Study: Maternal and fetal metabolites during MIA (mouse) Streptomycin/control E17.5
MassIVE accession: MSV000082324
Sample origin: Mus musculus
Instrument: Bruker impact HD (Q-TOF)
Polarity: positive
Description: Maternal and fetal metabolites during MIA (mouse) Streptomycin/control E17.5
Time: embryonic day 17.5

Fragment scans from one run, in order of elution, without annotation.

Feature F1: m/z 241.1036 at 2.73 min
{81.069, 11}
{146.111, 9}
{154.887, 5}
{166.945, 7}
{172.005, 9}
{198.961, 8}
{241.103, 100}

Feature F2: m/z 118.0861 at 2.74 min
{118.013, 9}
{118.084, 100}
{118.124, 23}
{118.348, 7}

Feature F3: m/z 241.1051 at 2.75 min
{97.067, 8}
{98.976, 9}
{132.887, 12}
{144.955, 9}
{185.085, 11}
{199.011, 5}
{201.025, 7}
{214.067, 10}
{221.032, 4}
{241.107, 100}

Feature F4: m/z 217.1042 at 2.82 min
{128.953, 12}
{133.925, 8}
{166.016, 12}
{184.993, 18}
{193.004, 9}
{196.060, 12}
{217.104, 100}

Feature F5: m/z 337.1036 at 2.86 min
{95.014, 88}
{145.047, 91}
{153.958, 71}
{169.009, 59}
{242.969, 65}
{255.095, 59}
{258.027, 94}
{259.990, 71}
{263.957, 94}
{268.094, 100}
{270.102, 65}
{282.858, 59}
{296.932, 65}
{319.276, 62}

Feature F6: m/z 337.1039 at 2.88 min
{177.147, 16}
{184.987, 15}
{197.119, 12}
{205.037, 19}
{213.086, 14}
{244.997, 15}
{261.034, 15}
{271.122, 13}
{282.082, 13}
{289.071, 16}
{290.046, 14}
{291.008, 14}
{331.213, 12}
{337.107, 100}

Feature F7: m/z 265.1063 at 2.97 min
{80.950, 52}
{172.961, 100}
{175.080, 82}
{207.036, 67}
{211.199, 58}
{219.123, 85}
{220.030, 91}
{223.956, 73}
{225.038, 58}
{236.046, 73}
{237.115, 85}
{252.020, 79}
{261.091, 52}

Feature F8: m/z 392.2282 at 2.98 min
{113.059, 100}
{114.062, 11}
{149.029, 5}
{180.974, 6}
{316.189, 4}
{327.100, 4}
{371.209, 4}
{375.216, 4}
{381.980, 4}
{390.255, 4}
{392.228, 34}

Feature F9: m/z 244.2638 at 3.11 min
{130.989, 11}
{160.936, 9}
{161.135, 11}
{177.026, 14}
{188.058, 11}
{208.856, 6}
{225.179, 17}
{226.072, 7}
{242.295, 6}
{244.267, 100}

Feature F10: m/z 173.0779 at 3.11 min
{88.013, 10}
{122.018, 17}
{131.931, 5}
{133.927, 9}
{140.950, 7}
{144.098, 7}
{149.943, 41}
{150.014, 60}
{154.979, 8}
{167.949, 16}
{173.078, 100}

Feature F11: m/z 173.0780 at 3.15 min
{84.959, 7}
{109.097, 10}
{122.014, 14}
{131.005, 10}
{131.931, 15}
{139.038, 8}
{149.937, 30}
{150.017, 8}
{151.014, 9}
{151.940, 7}
{156.038, 16}
{167.953, 9}
{168.022, 15}
{173.078, 100}

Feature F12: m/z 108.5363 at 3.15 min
{87.001, 100}
{98.017, 38}
{99.002, 45}
